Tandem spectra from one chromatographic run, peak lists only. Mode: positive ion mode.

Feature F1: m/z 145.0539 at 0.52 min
(84.088 999), (84.966 597), (86.104 86), (98.102 97), (100.119 90), (102.976 205), (130.092 129), (133.978 122), (137.052 83), (142.991 115)

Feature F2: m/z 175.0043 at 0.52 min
(82.006 154), (84.967 999), (98.986 154), (112.027 267), (116.075 247), (125.008 154), (131.983 198), (152.957 194), (156.964 166), (160.081 368)

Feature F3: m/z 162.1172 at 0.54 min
(85.036 362), (85.055 155), (103.045 685), (103.102 161), (104.001 155), (116.976 99), (134.951 114), (144.088 114), (154.944 176), (162.118 999)

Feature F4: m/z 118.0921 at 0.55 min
(76.987 51), (78.024 43), (91.061 157), (93.075 76), (95.056 119), (97.002 140), (103.060 656), (104.003 238), (105.050 85), (118.092 999)

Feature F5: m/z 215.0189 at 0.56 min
(84.967 999), (90.910 136), (101.000 454), (113.999 129), (120.986 284), (136.941 148), (165.012 204), (172.959 174), (191.007 254), (198.989 144)

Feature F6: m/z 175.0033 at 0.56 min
(84.052 999), (84.966 810), (86.998 263), (88.959 153), (97.000 181), (105.010 157), (122.024 138), (125.015 177), (154.973 153), (160.082 275)

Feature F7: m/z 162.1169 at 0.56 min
(75.016 125), (78.997 146), (84.052 554), (85.034 279), (102.098 170), (103.046 473), (103.979 142), (104.003 222), (119.965 121), (162.118 999)

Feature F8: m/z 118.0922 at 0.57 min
(77.044 50), (84.966 39), (85.992 36), (91.059 47), (97.001 71), (103.059 455), (104.003 135), (105.051 75), (113.006 36), (118.092 999)

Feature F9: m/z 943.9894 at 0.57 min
(129.107 185), (145.073 121), (155.071 121), (169.992 143), (567.348 111), (622.870 124), (720.997 111), (861.927 115), (916.459 124), (943.990 999)

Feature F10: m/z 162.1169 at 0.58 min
(84.051 151), (84.966 277), (85.034 143), (103.058 172), (104.006 125), (105.050 112), (113.023 99), (116.006 107), (142.998 120), (162.118 999)

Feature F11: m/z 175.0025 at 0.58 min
(84.052 383), (84.965 999), (102.973 185), (104.000 138), (130.073 164), (132.088 211), (135.009 245), (147.006 194), (154.950 138), (160.078 151)

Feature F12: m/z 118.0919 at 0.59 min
(78.991 88), (91.061 136), (94.998 210), (97.006 63), (103.060 779), (103.982 52), (104.001 260), (105.053 87), (115.014 44), (118.092 999)

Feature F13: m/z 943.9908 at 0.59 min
(126.061 81), (156.081 85), (167.086 85), (213.024 88), (227.070 79), (248.088 95), (578.907 81), (582.922 88), (682.282 144), (943.993 999)

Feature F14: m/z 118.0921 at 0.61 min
(80.058 75), (85.992 65), (91.060 317), (94.997 170), (95.056 70), (97.002 83), (103.061 849), (104.002 652), (105.049 174), (118.092 999)

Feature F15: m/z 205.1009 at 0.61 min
(85.035 999), (118.071 259), (119.071 101), (130.073 115), (132.088 200), (143.079 425), (144.090 265), (146.064 448), (159.094 101), (188.074 317)

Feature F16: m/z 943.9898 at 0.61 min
(84.087 209), (169.990 124), (269.051 120), (274.920 155), (312.053 120), (339.971 166), (424.873 155), (601.859 170), (625.614 151), (943.994 999)

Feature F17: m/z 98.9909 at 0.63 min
(80.979 55), (98.990 999)

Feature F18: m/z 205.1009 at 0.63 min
(84.967 146), (85.037 508), (115.061 146), (116.068 165), (118.071 999), (143.077 130), (145.055 150), (146.066 274), (147.073 213), (188.074 605)

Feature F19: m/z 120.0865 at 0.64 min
(74.983 52), (77.045 126), (91.061 146), (93.077 65), (95.055 136), (97.002 91), (103.061 999), (104.062 90), (105.052 292), (120.086 772)

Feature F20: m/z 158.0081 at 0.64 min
(74.940 300), (79.004 390), (97.014 634), (104.001 439), (106.999 451), (115.060 398), (124.980 272), (125.010 670), (133.985 487), (142.990 999)

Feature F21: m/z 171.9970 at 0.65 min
(84.967 999), (88.960 274), (90.909 107), (102.975 222), (120.988 203), (122.981 88), (134.947 165), (136.937 169), (142.993 91), (152.957 134)

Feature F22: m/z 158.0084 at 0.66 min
(79.004 315), (97.014 434), (106.998 153), (113.970 115), (115.975 118), (125.004 143), (133.994 101), (134.088 84), (142.959 78), (142.990 999)

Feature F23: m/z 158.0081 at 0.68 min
(79.004 163), (84.965 243), (94.997 159), (97.014 136), (97.974 113), (104.003 147), (125.008 148), (133.985 574), (142.990 999), (152.958 104)

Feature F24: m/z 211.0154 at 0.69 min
(81.080 93), (84.967 999), (93.030 117), (104.001 177), (115.979 108), (117.000 110), (133.983 108), (142.990 332), (172.958 96), (174.992 239)

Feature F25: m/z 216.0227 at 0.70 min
(84.966 999), (100.997 300), (102.977 270), (119.009 163), (131.981 148), (135.027 144), (157.086 178), (165.006 170), (190.962 174), (199.007 229)

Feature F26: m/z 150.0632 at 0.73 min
(79.059 142), (84.967 999), (86.963 145), (94.998 136), (97.012 142), (99.016 133), (102.977 179), (103.058 207), (120.983 136), (123.018 216)

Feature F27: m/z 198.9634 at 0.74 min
(84.052 211), (84.965 520), (91.061 207), (125.008 215), (156.977 240), (170.966 215), (174.978 999), (175.991 244), (176.984 378), (192.988 300)

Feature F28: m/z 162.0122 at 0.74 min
(84.965 252), (93.075 173), (104.003 532), (113.010 229), (120.086 149), (132.010 159), (133.986 443), (134.073 145), (134.948 191), (142.989 999)

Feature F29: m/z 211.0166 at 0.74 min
(84.967 999), (102.976 324), (105.051 83), (133.985 186), (134.102 78), (142.989 231), (168.931 184), (172.966 85), (174.994 142), (178.921 109)

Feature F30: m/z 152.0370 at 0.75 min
(78.992 651), (87.000 731), (97.005 616), (101.025 660), (104.005 598), (110.040 999), (110.983 535), (123.020 865), (128.993 767), (136.017 606)

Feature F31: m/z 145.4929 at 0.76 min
(84.089 152), (84.964 231), (97.010 92), (97.968 81), (102.981 150), (104.113 94), (133.984 642), (134.990 94), (142.991 999), (143.988 150)

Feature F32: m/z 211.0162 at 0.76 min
(78.992 215), (84.967 999), (102.977 417), (133.986 294), (142.991 242), (145.955 117), (156.978 125), (176.987 198), (185.938 117), (186.937 125)

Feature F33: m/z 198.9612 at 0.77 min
(84.965 669), (131.028 138), (146.976 181), (156.969 192), (172.957 250), (174.986 999), (175.974 238), (176.985 580), (192.989 296), (194.994 492)

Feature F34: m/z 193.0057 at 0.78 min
(84.966 999), (86.966 136), (86.996 136), (88.045 144), (100.998 208), (115.012 140), (147.005 208), (165.011 192), (168.927 180), (170.967 328)

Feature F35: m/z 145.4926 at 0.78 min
(84.054 114), (84.967 466), (86.067 85), (98.011 93), (107.022 85), (115.980 85), (124.983 194), (133.986 595), (142.990 999), (143.988 148)

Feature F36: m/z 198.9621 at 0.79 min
(84.966 174), (90.954 178), (125.008 205), (156.972 178), (158.970 178), (170.968 382), (174.984 999), (176.983 798), (188.978 463), (194.994 620)

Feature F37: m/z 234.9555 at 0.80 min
(84.968 61), (107.021 69), (154.943 76), (161.965 63), (185.941 83), (190.953 64), (201.931 68), (204.949 81), (216.943 93), (234.957 999)

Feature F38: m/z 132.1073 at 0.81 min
(76.987 155), (84.968 628), (86.104 999), (102.978 270), (103.062 211), (104.002 472), (105.050 106), (106.001 92), (113.000 99), (124.979 128)

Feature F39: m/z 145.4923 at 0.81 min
(84.089 220), (84.966 409), (86.964 150), (94.997 160), (108.027 109), (124.980 243), (133.960 153), (133.985 571), (139.138 128), (142.991 999)

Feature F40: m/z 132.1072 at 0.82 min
(84.967 999), (86.104 903), (95.000 116), (97.004 101), (102.977 135), (103.060 120), (104.001 166), (105.052 108), (106.970 123), (120.989 126)

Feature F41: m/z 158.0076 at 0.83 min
(79.006 99), (97.000 69), (97.013 100), (104.001 99), (115.975 82), (124.981 85), (125.008 113), (133.986 456), (134.984 139), (142.990 999)

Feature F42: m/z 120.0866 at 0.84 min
(78.993 49), (91.061 197), (93.077 62), (95.055 86), (97.003 139), (103.060 999), (104.000 33), (104.064 50), (105.051 266), (120.087 734)

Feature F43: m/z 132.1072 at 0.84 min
(84.023 83), (84.967 943), (86.103 999), (95.000 90), (97.965 74), (98.005 74), (103.058 261), (103.997 160), (105.053 95), (108.918 79)

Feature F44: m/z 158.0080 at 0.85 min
(79.005 105), (97.014 211), (104.004 94), (106.999 54), (124.979 113), (133.984 719), (134.942 66), (134.982 54), (142.989 999), (143.988 83)

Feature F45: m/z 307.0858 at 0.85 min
(76.029 404), (84.052 761), (116.024 158), (144.019 164), (177.039 184), (179.056 172), (263.908 999), (266.954 161), (281.920 259), (282.924 223)

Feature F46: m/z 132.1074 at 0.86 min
(84.967 759), (86.103 999), (90.062 208), (102.976 229), (103.061 639), (104.002 216), (105.053 132), (106.001 144), (108.962 115), (120.984 155)

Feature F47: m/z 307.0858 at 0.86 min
(76.031 171), (84.051 999), (85.046 281), (98.066 148), (231.043 225), (234.960 138), (245.902 233), (263.910 963), (281.921 268), (282.919 133)

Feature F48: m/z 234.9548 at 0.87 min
(161.009 149), (170.963 131), (174.988 158), (178.036 94), (183.919 126), (187.909 99), (190.962 99), (198.932 176), (216.943 247), (234.955 999)

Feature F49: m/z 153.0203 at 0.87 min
(85.993 178), (94.998 168), (101.028 131), (104.003 999), (105.001 144), (113.006 215), (125.007 178), (127.969 121), (134.949 670), (136.018 137)

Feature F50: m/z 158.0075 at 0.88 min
(79.004 142), (90.954 79), (94.999 88), (97.014 145), (104.002 157), (124.982 104), (133.985 532), (142.990 999), (143.989 98), (152.956 71)

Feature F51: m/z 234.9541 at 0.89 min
(84.967 76), (116.993 70), (165.020 67), (168.934 118), (169.936 91), (201.949 80), (203.940 120), (214.937 70), (216.946 72), (234.953 999)

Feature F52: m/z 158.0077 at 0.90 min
(97.014 236), (103.999 74), (115.012 54), (115.975 101), (124.977 68), (125.009 67), (133.984 576), (136.958 56), (142.990 999), (152.958 53)

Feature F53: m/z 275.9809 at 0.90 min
(84.963 134), (85.970 147), (104.003 111), (200.947 121), (203.943 226), (216.942 180), (234.954 999), (252.932 183), (252.964 783), (257.971 337)

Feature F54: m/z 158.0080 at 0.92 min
(79.005 50), (90.954 60), (97.013 111), (106.970 90), (106.999 54), (116.987 50), (125.008 97), (133.985 375), (142.990 999), (143.989 93)

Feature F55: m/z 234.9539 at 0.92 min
(140.993 96), (168.943 91), (168.983 123), (170.918 96), (175.954 106), (186.940 86), (206.940 84), (213.927 173), (216.939 202), (234.955 999)

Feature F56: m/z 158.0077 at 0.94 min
(78.993 45), (79.005 78), (97.014 219), (104.002 105), (106.996 93), (115.974 62), (124.979 120), (125.006 160), (133.985 720), (142.989 999)

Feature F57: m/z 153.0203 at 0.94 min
(76.986 222), (95.000 416), (104.003 555), (110.041 555), (113.008 291), (116.936 999), (118.968 312), (123.049 236), (125.007 270), (134.948 749)

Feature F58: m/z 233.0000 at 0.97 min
(84.088 530), (84.968 918), (162.974 520), (168.932 764), (169.933 581), (174.989 581), (204.954 999), (213.925 907), (216.944 581), (223.009 571)

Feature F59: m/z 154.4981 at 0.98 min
(85.993 159), (94.998 232), (97.004 110), (104.002 999), (113.008 129), (117.937 127), (133.985 428), (142.989 358), (147.000 127), (152.958 202)

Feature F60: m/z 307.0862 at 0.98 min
(80.055 122), (84.052 547), (84.965 129), (102.980 143), (194.946 124), (245.897 179), (246.067 115), (263.907 999), (265.901 139), (281.919 129)

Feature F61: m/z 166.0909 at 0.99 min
(79.062 85), (84.967 282), (93.077 78), (102.976 52), (103.060 356), (104.064 31), (105.051 41), (107.055 42), (120.086 999), (121.090 71)

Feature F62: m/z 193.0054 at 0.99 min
(84.965 999), (117.948 154), (123.971 163), (134.947 313), (135.050 710), (136.937 159), (147.002 177), (148.080 159), (152.968 191), (188.978 215)

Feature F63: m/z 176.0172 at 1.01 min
(84.966 999), (102.978 119), (115.013 171), (120.958 105), (125.008 151), (131.010 154), (134.950 146), (152.948 90), (156.966 302), (170.971 122)

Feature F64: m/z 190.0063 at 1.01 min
(84.967 999), (86.104 150), (102.976 208), (118.068 107), (128.110 122), (130.070 131), (139.007 113), (139.990 110), (144.089 137), (158.981 281)

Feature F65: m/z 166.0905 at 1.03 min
(79.061 58), (84.967 468), (91.061 44), (93.076 92), (102.976 102), (103.060 419), (104.063 38), (105.050 51), (120.086 999), (121.091 57)

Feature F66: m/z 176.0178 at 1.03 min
(84.968 999), (86.012 240), (102.977 340), (134.949 179), (138.956 183), (140.963 240), (152.955 168), (156.974 233), (170.969 211), (172.996 204)

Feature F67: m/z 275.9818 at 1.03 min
(84.966 201), (168.985 135), (170.970 130), (198.943 161), (216.944 259), (234.953 999), (235.957 145), (248.944 130), (252.966 465), (254.929 130)

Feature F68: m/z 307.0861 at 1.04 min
(76.030 156), (84.052 720), (85.046 204), (131.996 159), (166.962 144), (227.883 162), (245.896 141), (263.905 999), (264.904 324), (281.919 402)

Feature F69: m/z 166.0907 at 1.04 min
(84.967 626), (93.076 117), (102.977 131), (103.060 475), (104.064 52), (105.052 58), (120.086 999), (120.986 45), (121.090 103), (143.987 44)

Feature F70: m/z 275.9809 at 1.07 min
(84.967 97), (162.944 76), (198.933 57), (204.951 65), (216.942 69), (234.955 999), (235.955 103), (236.951 84), (252.964 336), (253.958 57)

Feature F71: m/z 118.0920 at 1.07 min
(76.991 103), (78.993 67), (91.058 51), (94.998 360), (95.997 85), (97.001 161), (103.061 313), (104.003 999), (114.994 78), (118.092 440)

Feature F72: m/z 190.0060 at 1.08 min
(84.967 999), (86.103 324), (102.977 216), (121.974 133), (126.027 119), (133.973 133), (134.946 166), (158.979 174), (174.976 160), (176.985 127)

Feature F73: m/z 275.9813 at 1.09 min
(84.967 101), (121.089 86), (154.949 83), (169.941 113), (186.947 98), (216.945 252), (234.924 80), (234.955 999), (236.953 194), (252.967 411)

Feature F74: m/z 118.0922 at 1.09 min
(78.990 64), (94.999 169), (96.998 92), (100.952 68), (104.003 999), (105.038 60), (106.000 76), (113.006 50), (115.013 96), (118.092 486)

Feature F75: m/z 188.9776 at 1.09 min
(84.967 581), (86.102 321), (91.061 179), (102.976 230), (118.072 999), (120.986 227), (142.068 239), (143.081 227), (158.982 251), (188.979 157)

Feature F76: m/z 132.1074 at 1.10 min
(78.985 54), (84.967 999), (86.103 316), (87.107 55), (95.001 99), (97.004 59), (102.976 63), (104.001 66), (113.005 53), (120.989 113)

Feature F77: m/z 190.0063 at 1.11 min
(84.967 999), (86.104 135), (102.983 141), (119.076 227), (122.965 138), (131.005 157), (138.960 95), (140.970 175), (158.987 141), (159.985 132)

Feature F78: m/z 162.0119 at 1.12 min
(84.967 582), (104.001 462), (110.988 138), (111.010 109), (112.989 120), (114.002 113), (133.985 413), (142.990 999), (150.968 127), (154.938 113)

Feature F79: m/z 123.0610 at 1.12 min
(77.004 99), (80.057 275), (96.052 235), (99.006 84), (104.004 233), (105.012 92), (113.011 110), (117.006 78), (121.077 86), (123.061 999)

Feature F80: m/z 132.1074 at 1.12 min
(78.984 98), (84.967 999), (86.102 227), (88.030 90), (94.999 75), (102.977 304), (104.002 288), (105.001 139), (105.999 209), (120.985 214)

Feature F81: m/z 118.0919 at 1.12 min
(74.983 49), (76.987 102), (78.992 171), (91.059 53), (94.999 165), (96.999 112), (97.981 51), (104.003 999), (113.008 406), (118.093 127)

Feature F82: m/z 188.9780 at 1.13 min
(84.966 999), (102.975 243), (115.058 250), (118.071 601), (118.948 158), (142.074 174), (144.086 250), (146.064 187), (158.982 246), (174.977 181)

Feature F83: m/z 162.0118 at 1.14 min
(84.026 62), (84.966 290), (94.998 123), (104.000 348), (106.999 77), (115.975 70), (128.990 88), (133.983 213), (139.035 97), (142.991 999)

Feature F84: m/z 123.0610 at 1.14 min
(80.036 79), (80.057 689), (84.968 104), (93.073 55), (94.999 98), (96.053 144), (97.058 55), (104.003 200), (106.972 77), (123.061 999)

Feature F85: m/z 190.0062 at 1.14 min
(84.968 999), (86.105 339), (87.107 132), (102.975 295), (111.996 145), (116.067 167), (119.074 194), (144.072 132), (174.988 273), (177.013 167)

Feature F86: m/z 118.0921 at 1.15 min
(78.992 98), (85.993 122), (94.999 210), (97.001 160), (97.019 77), (103.062 101), (104.002 999), (105.001 110), (113.007 144), (118.091 352)

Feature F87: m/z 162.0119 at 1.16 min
(84.967 335), (97.001 93), (104.003 272), (111.966 95), (115.980 105), (128.972 91), (129.026 84), (133.953 140), (133.985 349), (142.990 999)

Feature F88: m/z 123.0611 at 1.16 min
(78.041 79), (78.998 89), (80.057 999), (81.061 144), (96.049 287), (97.015 79), (106.036 157), (115.016 110), (118.037 103), (123.060 821)

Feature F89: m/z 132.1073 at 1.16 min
(84.966 999), (86.105 963), (96.989 118), (97.003 147), (98.982 107), (99.011 104), (102.976 415), (105.003 215), (120.988 247), (124.982 362)

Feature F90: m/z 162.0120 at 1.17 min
(84.968 126), (96.999 118), (102.979 116), (104.003 143), (124.980 98), (131.982 110), (133.986 163), (142.992 999), (145.957 133), (151.050 94)

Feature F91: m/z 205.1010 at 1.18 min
(91.063 197), (118.071 999), (132.089 223), (142.067 293), (143.076 266), (144.083 288), (146.065 578), (170.066 208), (174.990 188), (188.071 340)

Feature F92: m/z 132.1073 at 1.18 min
(84.967 999), (85.036 89), (86.104 616), (90.062 162), (102.976 146), (103.060 86), (104.003 119), (108.021 76), (115.973 143), (120.990 165)

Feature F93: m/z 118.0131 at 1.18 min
(76.987 76), (78.988 71), (90.954 54), (94.986 56), (97.001 408), (100.949 56), (104.002 999), (105.000 73), (109.057 88), (113.006 39)

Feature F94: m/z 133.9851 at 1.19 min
(85.996 144), (93.023 82), (94.994 133), (97.011 205), (97.968 93), (104.002 249), (113.006 203), (115.976 163), (124.980 356), (133.985 999)

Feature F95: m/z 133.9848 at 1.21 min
(87.006 93), (94.995 142), (95.015 90), (96.994 93), (97.018 228), (104.003 470), (107.063 81), (116.937 304), (124.981 463), (133.986 999)

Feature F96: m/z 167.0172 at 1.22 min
(84.967 999), (93.078 56), (102.977 223), (103.060 175), (120.086 419), (120.986 46), (121.090 35), (125.993 52)

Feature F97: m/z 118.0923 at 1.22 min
(76.988 81), (78.988 95), (80.056 81), (84.063 81), (86.954 83), (94.997 189), (97.004 215), (103.061 181), (104.003 999), (118.093 291)

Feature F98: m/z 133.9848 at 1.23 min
(84.967 69), (87.112 80), (97.001 135), (97.013 131), (104.004 539), (104.912 78), (115.974 437), (116.937 70), (124.979 214), (133.986 999)

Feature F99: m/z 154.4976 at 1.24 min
(94.996 369), (97.013 209), (104.003 275), (109.047 178), (113.010 282), (133.983 989), (134.948 251), (142.990 999), (143.081 160), (152.957 171)

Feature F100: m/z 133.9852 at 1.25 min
(79.004 68), (90.992 83), (97.002 180), (104.003 490), (107.946 76), (115.005 68), (115.976 219), (124.963 100), (124.980 154), (133.985 999)

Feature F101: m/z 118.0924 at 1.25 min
(78.998 87), (94.998 159), (97.001 157), (100.123 77), (103.060 155), (104.002 999), (105.004 79), (113.008 191), (115.009 187), (118.095 94)

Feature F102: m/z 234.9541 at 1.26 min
(111.022 61), (142.987 71), (154.949 63), (174.991 135), (185.922 71), (188.932 70), (198.936 66), (213.929 68), (216.944 107), (234.953 999)

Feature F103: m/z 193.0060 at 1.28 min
(84.967 999), (97.002 177), (107.055 181), (116.006 148), (119.010 143), (134.001 152), (135.047 245), (152.956 232), (170.973 185), (176.985 143)

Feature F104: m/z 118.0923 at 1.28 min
(78.984 74), (95.000 250), (97.002 259), (99.000 65), (104.002 999), (105.051 74), (105.998 63), (113.008 135), (115.016 97), (118.093 350)

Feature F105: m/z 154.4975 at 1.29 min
(79.004 158), (90.955 217), (104.001 744), (113.013 161), (115.977 140), (133.983 456), (134.944 276), (136.933 174), (142.990 999), (152.956 211)

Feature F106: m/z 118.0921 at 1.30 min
(76.991 49), (81.987 60), (91.065 61), (94.999 227), (96.999 88), (97.014 65), (104.002 999), (113.006 49), (115.012 52), (118.091 218)

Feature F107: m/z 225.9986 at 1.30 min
(84.967 166), (117.988 189), (118.013 163), (118.952 193), (157.976 148), (174.989 999), (183.930 136), (184.970 757), (185.971 185), (203.943 155)

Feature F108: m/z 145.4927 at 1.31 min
(84.966 249), (97.000 79), (104.003 114), (106.969 80), (115.976 113), (124.978 141), (133.986 515), (134.986 91), (142.989 999), (143.992 115)

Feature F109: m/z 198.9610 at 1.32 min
(84.967 418), (134.951 131), (156.971 275), (170.968 177), (174.980 999), (175.975 226), (176.986 299), (190.962 131), (192.990 126), (194.994 260)

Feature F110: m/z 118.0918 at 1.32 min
(85.994 58), (90.022 43), (94.998 533), (97.002 120), (104.002 999), (104.998 50), (113.007 184), (118.092 237)

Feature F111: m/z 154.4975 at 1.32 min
(104.002 341), (110.025 114), (113.008 170), (117.936 100), (133.984 237), (134.008 118), (134.989 91), (142.990 999), (145.013 95), (152.958 91)

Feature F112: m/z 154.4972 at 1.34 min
(81.041 81), (87.001 55), (95.013 53), (97.011 56), (104.000 213), (110.969 70), (113.006 184), (124.982 199), (133.985 828), (142.990 999)

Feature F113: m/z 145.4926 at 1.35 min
(78.991 73), (84.966 333), (102.963 62), (104.002 171), (106.967 93), (115.972 133), (124.978 151), (133.984 513), (142.989 999), (143.989 168)

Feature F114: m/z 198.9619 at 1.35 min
(84.965 197), (152.953 279), (156.967 232), (158.975 206), (174.980 999), (176.980 426), (180.949 141), (192.988 270), (194.992 215), (198.960 182)

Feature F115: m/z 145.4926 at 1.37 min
(84.089 63), (84.966 144), (91.064 57), (102.972 56), (104.003 105), (117.979 67), (120.052 52), (124.977 92), (133.986 422), (142.990 999)

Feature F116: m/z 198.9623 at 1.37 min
(79.005 101), (84.967 177), (125.009 112), (134.948 175), (152.954 150), (156.974 192), (158.973 139), (174.979 999), (176.984 268), (194.994 295)

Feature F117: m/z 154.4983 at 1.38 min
(86.998 48), (96.998 52), (104.003 142), (113.011 51), (118.986 51), (124.978 83), (133.982 212), (135.951 63), (142.989 999), (152.957 108)

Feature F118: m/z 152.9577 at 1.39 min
(90.955 334), (93.043 110), (97.013 358), (103.954 122), (104.003 425), (104.998 102), (132.968 110), (134.947 531), (142.988 134), (152.960 999)

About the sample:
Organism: Mus musculus
Instrument: impact
Treatment: Leishmania major infection
Time: 8 weeks post-infection
Extract: aqueous (50% methanol)
Material: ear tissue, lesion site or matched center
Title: Leishmania major ear infection Apr 2017
Repository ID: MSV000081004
